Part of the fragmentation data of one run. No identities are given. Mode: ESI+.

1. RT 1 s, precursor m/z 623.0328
290.9243	9
291.9479	14
351.9590	14
352.9482	10
353.9599	12
393.9657	24
413.9763	13
415.9729	18
455.9876	13
475.9965	20
477.0005	10
477.9899	34
478.9687	10
539.9443	12
540.0068	91
541.0067	25
558.0150	56
623.0323	100

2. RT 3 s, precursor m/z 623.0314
287.9549	9
291.9408	9
292.9178	9
309.9495	14
316.9374	9
329.9561	10
351.9576	14
393.9719	30
413.9785	13
415.9724	20
455.9893	23
475.9916	23
477.9917	26
478.9864	19
540.0037	100
541.0074	15
558.0196	16
623.0330	82

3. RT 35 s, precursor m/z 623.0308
124.9849	7
206.9666	7
266.9266	7
286.9335	7
287.9513	12
291.9431	7
329.9662	11
333.9529	9
351.9598	8
393.9729	8
413.9801	18
455.9822	20
475.9904	8
477.9849	20
540.0043	59
558.0203	22
599.3281	8
623.0302	100

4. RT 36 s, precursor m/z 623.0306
112.8961	9
207.9829	11
290.9282	11
311.9533	22
331.9515	12
336.9513	10
391.9683	11
393.9725	41
413.9799	15
415.9716	16
455.9874	22
457.9946	10
475.9881	22
477.9882	35
540.0058	67
558.0121	18
559.0185	13
623.0294	100

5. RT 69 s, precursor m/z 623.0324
204.9713	17
245.9366	12
267.9474	13
289.9360	19
291.9400	12
331.9488	19
353.9515	16
391.9783	13
413.9799	22
415.9746	19
475.9865	30
476.9982	16
477.9921	28
540.0072	100
541.0095	25
558.0177	29
560.4731	12
623.0320	95

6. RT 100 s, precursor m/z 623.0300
248.9962	11
290.9310	13
291.9408	13
331.9518	12
349.9673	14
351.9628	19
393.9689	15
415.9722	15
475.9905	13
477.9914	31
478.9947	19
482.7658	12
540.0049	99
541.0201	20
558.0182	23
558.1324	12
602.0193	18
623.0307	100

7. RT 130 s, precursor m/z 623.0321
126.0206	8
176.0658	8
267.9473	10
268.9867	11
291.9393	9
331.9570	14
351.9612	10
354.9506	9
415.9726	12
455.9936	20
457.9762	14
475.9928	8
477.9911	24
519.9973	8
540.0030	100
541.0111	9
558.0169	30
623.0328	58

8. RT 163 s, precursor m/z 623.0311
110.9949	11
191.0473	10
212.9141	12
248.9771	11
311.9563	12
347.9687	14
391.0879	11
393.9702	30
394.0371	11
413.9799	18
415.9773	22
456.9907	10
475.9844	15
477.9890	21
540.0038	100
558.0157	35
559.0315	11
623.0311	99

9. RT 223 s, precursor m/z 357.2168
109.0302	17
146.0260	12
154.1594	11
169.0670	15
198.0636	14
202.0798	18
202.1072	13
216.1254	24
246.0967	12
254.1129	12
257.1019	17
261.0233	100
262.0265	29
273.0876	29
274.0968	18
285.0711	12
309.1469	12
355.0626	33

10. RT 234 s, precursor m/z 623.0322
216.0936	11
238.1142	11
248.9148	14
287.0316	11
290.9447	14
331.9516	16
345.1826	13
383.2195	13
393.9744	19
411.9890	21
413.9761	16
475.9926	33
477.9904	18
540.0060	95
541.0105	16
542.0020	12
558.0134	35
623.0287	100

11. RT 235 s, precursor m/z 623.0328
186.9620	12
287.9585	10
288.9205	11
289.9587	10
311.9602	12
334.9589	10
354.9414	14
387.3123	12
393.9745	21
413.9782	12
415.9767	18
455.9825	28
477.9837	25
540.0093	53
541.0025	13
558.0158	22
602.0424	14
623.0278	100

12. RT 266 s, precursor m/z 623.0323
248.9160	10
287.9462	12
311.9476	9
331.9559	14
393.9706	16
413.9751	21
415.9740	15
416.9537	12
455.9870	30
475.9926	23
477.9868	23
479.0003	12
540.0063	100
540.0923	9
541.0142	10
558.0180	52
559.0224	10
623.0315	68

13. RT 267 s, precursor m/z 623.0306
134.0440	13
157.1306	14
164.9577	15
274.9366	15
290.9339	19
321.9577	14
330.1811	13
393.9746	20
413.9784	18
415.9706	31
455.9947	27
475.9968	18
477.9859	58
503.1244	14
540.0063	81
541.0029	29
558.0113	21
623.0323	100

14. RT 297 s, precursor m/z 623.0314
125.9925	19
164.9345	20
245.9456	24
269.1690	20
269.9699	20
349.9665	20
353.2242	19
391.4777	20
393.9660	24
415.9799	26
455.9857	23
475.9884	27
477.9854	74
531.4826	21
540.0052	100
541.0048	25
558.0101	48
623.0342	69

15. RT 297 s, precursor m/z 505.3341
153.0630	13
217.0792	13
240.9073	9
255.1501	11
275.8896	11
280.8678	10
303.9854	11
318.9504	12
319.2025	10
327.1571	9
357.0640	12
357.2256	9
387.2337	10
391.1356	11
392.0089	11
414.2740	13
457.8291	10
505.3354	100

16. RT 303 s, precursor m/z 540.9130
152.9997	41
186.9862	7
200.9567	13
202.9508	23
210.0669	55
211.0686	10
216.9708	7
352.9471	57
354.9450	53
355.9474	16
379.0314	100
380.0384	20
381.0299	58
382.0331	27
444.9256	19
446.9257	10
538.9110	15
540.9135	15

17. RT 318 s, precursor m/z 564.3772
120.0805	48
160.9735	37
196.8665	33
206.0240	32
207.0153	31
217.1027	43
265.1306	37
293.1389	38
309.0457	41
333.0079	36
359.8681	31
370.9253	34
372.9878	37
438.2064	38
469.2002	31
472.9625	30
490.0520	36
564.3760	100

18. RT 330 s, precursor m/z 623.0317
166.0086	13
191.9572	10
193.0889	9
250.8849	9
383.2932	9
393.9629	11
396.0102	9
397.4633	9
413.9695	17
455.9868	16
475.9885	12
477.9892	10
513.5803	9
538.8546	10
540.0088	58
541.0058	14
558.0135	19
623.0302	100

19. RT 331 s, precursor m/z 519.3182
138.0947	9
181.0514	10
205.1633	9
209.0941	11
227.9340	9
230.1573	10
233.1616	9
237.1059	9
259.1284	9
260.1643	100
261.1686	11
299.0427	11
314.8281	8
323.0070	11
363.2208	11
371.0287	12
388.8668	9
393.1079	8

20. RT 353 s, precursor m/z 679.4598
132.0058	12
140.0734	15
155.0866	11
254.8299	13
276.3459	10
333.2260	9
342.9813	12
437.1972	11
450.8640	14
465.3421	11
490.1582	10
502.3267	11
544.6942	9
552.6703	9
559.0771	9
622.0154	9
626.0204	9
679.4599	100

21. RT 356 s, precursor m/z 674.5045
110.1068	15
247.0584	12
293.0132	11
294.9423	11
299.9959	12
307.0135	13
333.9863	25
336.9958	15
341.2058	70
342.2042	34
357.1972	15
358.3051	12
359.2157	100
360.2249	38
435.1288	12
547.1277	12
557.0577	11
563.1028	12

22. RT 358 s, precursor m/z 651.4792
119.0893	9
159.0776	8
164.9193	8
192.1315	9
224.1088	9
233.1161	9
235.0017	11
242.9543	8
335.2166	11
336.2208	16
337.1160	8
337.2353	100
337.2949	12
338.2392	17
339.2412	12
369.1511	10
519.1317	8
520.0652	9

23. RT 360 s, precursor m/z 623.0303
269.9982	17
291.9388	17
291.9660	17
374.9561	17
393.9681	44
405.8773	17
415.9842	19
436.9549	17
442.8878	17
455.9831	22
475.9909	27
477.9911	56
494.0010	23
540.0037	82
541.9969	19
558.0151	44
586.7858	24
623.0306	100

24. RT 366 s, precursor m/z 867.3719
119.0850	4
200.8865	4
323.7649	4
337.7807	4
344.2745	4
350.7668	4
369.1855	4
409.2041	6
437.1972	7
453.1668	100
453.2453	6
454.1736	24
455.1718	13
456.1658	7
457.2639	4
666.9753	4
690.8102	6
765.4084	4

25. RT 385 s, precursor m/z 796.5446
169.0188	21
212.0335	20
234.1828	19
281.1681	25
359.2126	20
360.2305	24
421.9404	31
465.2004	27
528.0746	24
528.9384	19
557.0671	22
563.0085	20
563.1831	27
620.6058	20
654.2131	19
690.9935	19
731.9277	21
796.5483	100

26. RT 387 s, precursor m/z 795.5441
95.9509	6
175.1333	13
184.0739	12
207.1241	6
233.1709	6
245.0254	6
306.9388	6
322.2323	6
435.9335	6
515.0502	7
522.2936	6
563.3198	6
607.5470	6
647.8881	6
648.8903	6
706.6422	6
729.9927	6
795.5447	100

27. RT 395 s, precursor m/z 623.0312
207.9835	16
245.9912	16
248.9768	24
282.2775	16
322.2729	51
331.9849	18
353.9576	16
377.9998	16
393.9751	16
413.9764	18
415.9683	21
455.9724	29
475.9960	22
477.9960	43
478.0277	16
540.0079	100
541.0092	43
623.0308	86

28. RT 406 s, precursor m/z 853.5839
117.0976	17
174.8782	13
205.9499	14
243.1650	13
291.1955	20
339.2766	16
397.9799	13
463.2215	13
485.2936	14
503.2935	14
510.9258	13
672.6086	14
685.0229	15
721.1041	16
807.9897	17
819.2569	12
832.5791	14
853.5807	100

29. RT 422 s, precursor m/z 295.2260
92.0331	9
92.0560	10
109.1058	7
123.0768	8
130.1080	8
159.0678	15
160.0745	8
168.0790	13
172.0763	22
175.1359	8
183.0700	8
184.0765	100
185.0838	40
186.0977	13
186.1176	8
191.0860	7
195.1272	9
198.0888	8

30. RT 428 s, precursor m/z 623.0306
164.9293	17
168.0051	17
267.1864	17
270.0012	17
275.2197	19
282.7899	18
316.9547	19
353.9555	52
393.9731	34
395.9630	20
413.9848	27
417.2286	18
475.9942	19
477.9894	34
540.0051	84
558.0186	22
621.3942	23
623.0292	100

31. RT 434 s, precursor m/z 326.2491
121.0159	13
130.0648	15
132.0446	14
148.0220	13
159.0698	48
160.0775	14
165.0393	12
172.0760	82
173.0816	27
184.0749	36
185.0804	12
186.0917	22
195.0800	13
198.0948	28
200.1078	23
214.1226	31
256.1675	14
326.2476	100

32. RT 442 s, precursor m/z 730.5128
87.0452	27
135.1157	13
184.0731	100
193.1274	13
222.8872	11
254.1477	15
287.0177	12
319.2234	13
377.1879	13
415.0876	12
423.2230	13
435.3978	13
452.0966	13
589.5193	35
591.5219	15
592.5392	14
599.5033	12
727.4542	13

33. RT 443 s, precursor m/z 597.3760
120.0805	7
149.0224	8
149.1074	7
150.9383	7
151.0042	8
242.2885	7
243.1215	8
280.0923	7
282.2773	6
299.0977	7
301.1372	14
302.1479	14
319.2242	100
320.2291	27
387.0031	6
502.1924	6
531.2720	7
595.3792	11

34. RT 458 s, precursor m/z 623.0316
103.0182	26
310.9922	20
353.9539	29
374.0216	20
389.9775	19
393.9712	38
413.9799	23
415.9738	27
433.2444	21
455.9805	26
457.9769	38
475.9934	22
477.9844	85
540.0044	65
541.0093	27
620.4379	30
621.3988	20
623.0331	100

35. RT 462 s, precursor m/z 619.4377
124.1153	17
176.0366	15
208.9588	18
264.2692	19
266.9493	17
271.2603	16
274.9296	16
289.9467	31
319.2118	18
331.9421	15
334.9367	17
345.2560	16
392.0206	16
455.9879	37
475.9940	20
540.0025	62
558.0179	35
619.4352	100

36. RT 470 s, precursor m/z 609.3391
120.0915	10
138.1367	9
164.9295	8
187.1332	10
233.0282	8
281.0514	8
286.3481	7
311.2654	7
321.2395	7
330.3508	9
347.0982	8
388.9022	8
398.8517	8
431.2272	8
481.1556	8
515.4426	8
607.3132	9
609.3383	100

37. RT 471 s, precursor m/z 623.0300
240.0751	21
270.9775	24
321.2398	47
322.2451	30
322.2727	24
322.3322	20
331.9484	31
341.1502	23
439.4101	26
455.9866	34
475.9864	32
477.9916	40
490.9372	20
537.4758	21
540.0070	100
619.4327	25
620.4361	45
623.0305	87

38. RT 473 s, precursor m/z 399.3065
95.0824	16
105.0740	25
125.0005	11
133.1088	11
137.0338	17
167.0860	12
184.0691	14
187.1386	11
264.2709	16
268.1200	14
269.2278	11
285.7765	16
343.2129	22
346.0951	15
380.2945	12
393.1828	11
397.4711	11
399.3107	100

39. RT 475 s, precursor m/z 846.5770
99.0778	14
117.0890	16
126.0585	13
140.9026	13
175.1333	14
184.0741	100
185.0845	16
224.1386	15
343.2241	24
377.2679	54
378.2717	13
395.3933	14
429.1120	14
577.5316	14
663.6192	17
730.3792	18
754.2903	14
808.0088	19

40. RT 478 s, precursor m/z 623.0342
97.0678	13
125.9893	13
199.1378	14
226.9807	13
247.9276	12
264.2704	17
290.9395	16
322.2422	21
371.9712	19
393.9808	17
411.9873	13
415.9714	20
472.8285	13
477.9856	28
540.0025	100
540.9905	20
620.2240	15
623.0312	43

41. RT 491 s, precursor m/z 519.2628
155.0098	9
155.1039	9
167.0861	12
184.0785	13
195.0468	9
237.0939	8
256.1390	8
261.1292	10
275.1839	9
292.1259	10
343.2243	8
345.2233	11
347.2576	8
363.8161	9
403.2867	10
419.2214	10
492.8156	11
519.2599	100

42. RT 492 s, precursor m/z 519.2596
168.0123	15
181.1103	16
201.0950	12
241.0370	16
273.1791	15
281.1413	13
309.1331	15
329.2352	11
334.0790	10
357.2371	10
360.3397	12
363.1693	37
403.2704	10
450.7791	14
457.3872	12
465.2902	12
476.3320	10
519.2599	100

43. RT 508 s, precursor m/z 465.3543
102.9314	12
118.0894	13
130.9619	13
152.0714	10
159.0652	16
181.1346	13
187.9773	16
201.1121	12
239.1492	13
291.1144	13
343.0477	12
349.2411	11
353.2395	25
366.0568	10
436.1497	12
445.3433	13
463.3761	14
465.3539	100

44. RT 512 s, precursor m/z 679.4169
134.0875	12
142.9509	12
168.0070	27
184.0706	13
264.2644	19
270.1580	12
282.2854	12
321.2397	19
325.2106	23
339.2910	13
353.2702	16
379.2766	28
380.2942	16
495.2661	33
551.3569	12
607.3942	25
677.3989	18
679.4212	100

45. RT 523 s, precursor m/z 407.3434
84.9990	12
125.0028	11
130.0922	18
149.0179	11
156.9987	16
179.1045	11
184.0746	27
186.0791	11
220.1069	11
238.1452	12
243.0818	12
264.2653	18
265.1797	12
265.2797	22
340.8608	11
344.8692	14
405.3777	13
407.3400	100

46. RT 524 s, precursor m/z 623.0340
176.0661	28
264.2689	63
265.2753	48
282.2829	46
283.2824	30
289.9931	28
294.9325	33
328.3096	48
385.4764	29
393.9729	56
415.9742	38
455.9860	35
477.9899	73
496.0189	31
540.0078	63
541.0635	37
558.0146	31
623.0301	100

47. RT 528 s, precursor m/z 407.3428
86.0984	9
107.0846	9
116.9708	11
120.0851	11
125.0007	7
159.0001	9
161.0066	9
167.1145	7
174.0566	7
182.0827	8
184.0756	10
185.0130	9
195.0941	10
264.2686	24
353.2362	7
393.3095	10
405.1693	13
407.3424	100

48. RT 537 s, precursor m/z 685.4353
85.9379	7
101.0603	9
109.1036	8
138.0526	7
142.0020	7
157.1305	7
180.9070	7
184.0756	11
189.1180	7
251.0770	7
357.1356	8
365.2960	8
391.2420	7
547.4715	7
664.4313	8
670.5840	9
682.4187	7
685.4328	100

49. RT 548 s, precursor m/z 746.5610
95.0844	13
125.1362	13
133.0869	15
137.1270	13
140.8696	13
184.0749	100
185.0740	18
209.0884	15
215.1478	13
246.1188	14
263.2341	14
337.2841	13
452.9555	13
584.2895	13
603.5328	65
604.5322	18
605.5483	40
606.5518	17

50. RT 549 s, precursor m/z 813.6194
86.0991	3
123.1142	3
157.0458	3
184.0741	100
185.0788	7
221.1428	3
249.1750	3
250.9951	3
341.3062	6
381.3011	11
382.2971	4
453.2134	3
455.3179	11
455.3573	5
456.3129	7
543.2240	3
578.5255	3
633.5226	3

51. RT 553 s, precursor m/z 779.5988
162.9925	12
164.9883	11
184.0753	48
185.0757	11
186.0851	10
237.1244	12
283.2518	10
381.2969	12
409.1720	12
421.2909	100
422.2950	26
422.3623	10
423.2961	19
425.8037	10
514.4457	12
693.3623	10
722.0120	10
722.5457	10

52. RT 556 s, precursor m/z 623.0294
135.0468	28
184.0743	39
242.2853	27
252.2733	33
264.2683	100
265.2750	33
282.2742	38
283.2683	29
394.2595	31
415.9799	30
455.9936	29
475.9890	28
477.9870	32
540.0049	85
540.9984	35
558.0106	34
621.4127	57
623.0298	96

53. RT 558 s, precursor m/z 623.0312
99.0282	21
184.0709	50
248.9803	21
264.2707	73
301.1363	26
311.9529	24
353.9431	21
381.3030	21
391.9735	21
393.9654	25
413.9698	30
415.9688	40
475.9956	35
477.9906	62
540.0078	94
558.0210	55
620.3641	22
623.0327	100

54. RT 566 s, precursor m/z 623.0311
116.0118	16
264.2689	100
265.2710	26
282.2753	33
290.9209	14
290.9616	16
391.9818	15
413.9846	18
455.3024	15
475.9921	20
477.9852	21
540.0059	56
541.0137	28
558.0142	25
573.6426	15
600.0931	16
621.4202	36
623.0336	47

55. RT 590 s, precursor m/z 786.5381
157.1006	16
175.1332	30
177.1516	16
184.0753	100
185.0768	26
187.1278	17
197.7937	16
203.1298	31
215.1456	32
233.1696	16
244.1612	43
273.7118	17
302.2069	18
425.3937	17
663.4564	16
664.4399	16
688.6357	20
689.6453	20

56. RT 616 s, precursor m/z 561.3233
89.0578	9
137.1338	8
219.1783	8
254.7946	9
264.2720	16
282.2798	100
299.3037	8
305.2864	9
307.1091	8
309.3226	41
310.3084	68
327.3342	13
344.7686	9
395.2467	9
514.5219	9
559.3840	31
559.5201	18
561.3190	34

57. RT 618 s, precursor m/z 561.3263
95.0920	11
111.1269	10
147.8888	9
177.1116	9
233.1948	10
281.2943	33
282.2778	92
299.3060	27
309.3271	19
310.3102	100
327.3367	31
363.1636	8
409.3686	8
499.4518	8
515.3269	12
559.3816	23
559.5052	12
561.3328	14

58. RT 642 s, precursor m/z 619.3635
96.9288	30
106.0461	35
177.1143	29
191.1078	29
200.0841	30
232.9217	30
245.9751	36
264.2693	92
278.9289	33
282.2736	41
350.9489	30
415.9709	46
477.9846	30
540.0132	49
605.6222	34
617.3253	31
617.5038	31
619.3665	100

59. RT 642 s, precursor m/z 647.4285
138.9087	8
153.0581	7
173.1238	7
183.1866	7
220.1564	7
264.2684	100
265.2719	17
266.1996	9
279.2876	9
280.2618	8
282.2793	18
283.2868	21
298.2696	7
316.8451	7
528.9742	7
545.6958	9
587.5405	7
647.4255	19

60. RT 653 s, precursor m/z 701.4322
184.0744	100
228.9975	9
264.2675	31
265.2684	21
278.2951	10
282.2787	15
360.7583	8
371.2247	8
386.3187	9
405.4085	9
466.8948	8
490.5055	8
522.5093	10
546.3042	8
557.5026	8
563.5069	15
697.0461	9
701.4244	36

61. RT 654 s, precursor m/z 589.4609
90.9798	12
115.9627	13
210.0499	11
216.9245	12
242.2819	10
295.2261	10
313.1907	14
317.0228	9
327.3413	10
418.9817	10
419.2991	11
459.3214	11
460.3438	9
534.4072	9
572.4916	10
586.5076	11
587.5485	100
587.6082	11

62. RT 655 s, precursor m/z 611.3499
115.1123	13
133.0838	12
139.0731	12
145.1175	12
200.1774	13
243.1251	11
263.1971	11
281.1284	12
282.2882	12
313.1843	78
314.1847	26
314.2293	15
315.1913	22
430.9142	14
553.3879	100
554.3928	56
555.3902	17
609.3391	49

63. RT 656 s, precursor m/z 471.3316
120.0352	17
182.0645	12
184.9809	15
190.0324	34
191.0432	17
210.0542	18
216.9278	13
245.1131	14
270.2409	14
282.2767	10
306.1149	11
367.2642	12
391.2749	11
401.1071	11
409.1894	10
427.2748	11
427.3324	11
471.3325	100

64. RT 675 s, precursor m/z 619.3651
105.9889	22
115.9647	19
129.9900	20
216.9184	22
264.2676	32
282.2804	24
330.0114	23
354.9491	21
361.1667	23
443.9220	25
455.9685	21
477.9940	38
503.3206	20
521.0541	23
540.0037	32
558.0157	30
616.5764	19
619.3664	100

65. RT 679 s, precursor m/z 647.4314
115.9669	12
139.1504	12
253.2775	10
262.2473	13
264.2708	100
265.2723	12
282.2820	28
282.3161	14
283.2855	10
353.2772	10
365.1749	10
571.4977	12
573.0241	12
588.5368	13
607.3417	10
630.6132	10
631.6135	12
647.4333	22

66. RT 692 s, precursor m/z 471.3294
122.9866	10
144.1661	10
160.0547	10
269.3100	13
282.1861	13
282.9915	10
283.8046	9
296.8235	9
299.1981	10
340.1933	10
343.2174	11
369.9926	10
370.9836	9
399.1185	11
424.9272	11
443.3240	12
469.3796	13
471.3304	100

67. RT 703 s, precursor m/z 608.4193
132.9918	5
164.9243	4
175.0306	4
200.9540	4
216.9182	5
237.2436	4
250.1643	5
250.2510	5
264.2711	5
270.1353	4
283.2650	4
375.3064	4
376.3353	4
465.2815	4
568.1941	4
605.5099	4
606.5082	7
608.4185	100

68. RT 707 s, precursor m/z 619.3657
87.0454	29
186.1260	27
189.0118	24
264.2704	100
280.3024	23
290.9212	23
316.9697	24
332.1819	25
351.9709	33
353.9474	23
359.1978	24
385.4724	22
461.3160	25
540.0060	65
573.3909	24
573.4432	25
615.5803	27
619.3641	98

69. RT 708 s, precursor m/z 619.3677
87.0491	35
109.1038	25
176.0686	29
245.9382	36
262.2613	25
348.3737	28
372.9309	25
377.2157	26
413.9715	22
456.9883	22
540.0105	38
540.4161	22
573.4003	39
575.2963	23
616.5754	26
617.4097	38
617.5052	34
619.3730	100

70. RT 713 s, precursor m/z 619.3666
109.1017	21
229.1395	18
233.1650	18
242.2765	18
248.9745	21
264.2689	49
276.2370	20
312.0202	19
372.9616	20
413.9854	28
415.2222	22
475.9994	25
477.9957	18
489.3798	21
540.0054	44
573.3619	24
616.5905	25
619.3672	100

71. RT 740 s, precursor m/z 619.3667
90.9758	22
107.9706	22
262.2506	23
264.2640	67
265.2724	28
282.3117	21
337.9917	23
338.3390	21
393.9627	25
445.2913	18
455.9884	29
540.0141	23
545.3605	21
559.5171	22
561.4843	21
568.3019	24
617.4543	25
619.3704	100

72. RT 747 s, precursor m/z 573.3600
124.0779	15
125.0874	18
136.0097	19
167.1839	15
185.8900	17
199.1296	13
233.9183	12
242.2888	14
264.2706	12
309.2278	13
338.3402	17
381.1678	16
437.1964	15
446.3716	13
515.2219	12
541.2296	15
571.3171	12
573.3622	100

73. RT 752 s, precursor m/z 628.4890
85.1108	11
105.0721	7
137.0806	11
140.1440	11
172.9804	8
183.2112	9
195.0081	10
286.9913	8
300.0650	10
458.1874	8
459.1410	9
502.9821	11
518.9921	8
560.5001	100
561.5027	62
562.5095	24
563.5264	8
585.5449	9

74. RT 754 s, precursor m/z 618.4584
87.0452	17
135.1184	15
139.0657	12
248.2406	12
252.2720	13
264.2757	18
309.2728	15
312.9261	12
358.0714	12
415.0026	12
534.9988	12
540.0155	16
558.0192	16
560.5002	100
561.5024	51
562.5180	14
573.3548	18
615.5839	15

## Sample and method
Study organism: Homo sapiens
Acquired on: maXis
Study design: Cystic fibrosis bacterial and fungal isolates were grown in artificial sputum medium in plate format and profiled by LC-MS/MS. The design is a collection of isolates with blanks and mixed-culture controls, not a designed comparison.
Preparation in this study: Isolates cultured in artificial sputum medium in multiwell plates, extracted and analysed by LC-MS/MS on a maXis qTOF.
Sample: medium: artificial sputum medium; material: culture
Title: CF Strains ASM Media
MassIVE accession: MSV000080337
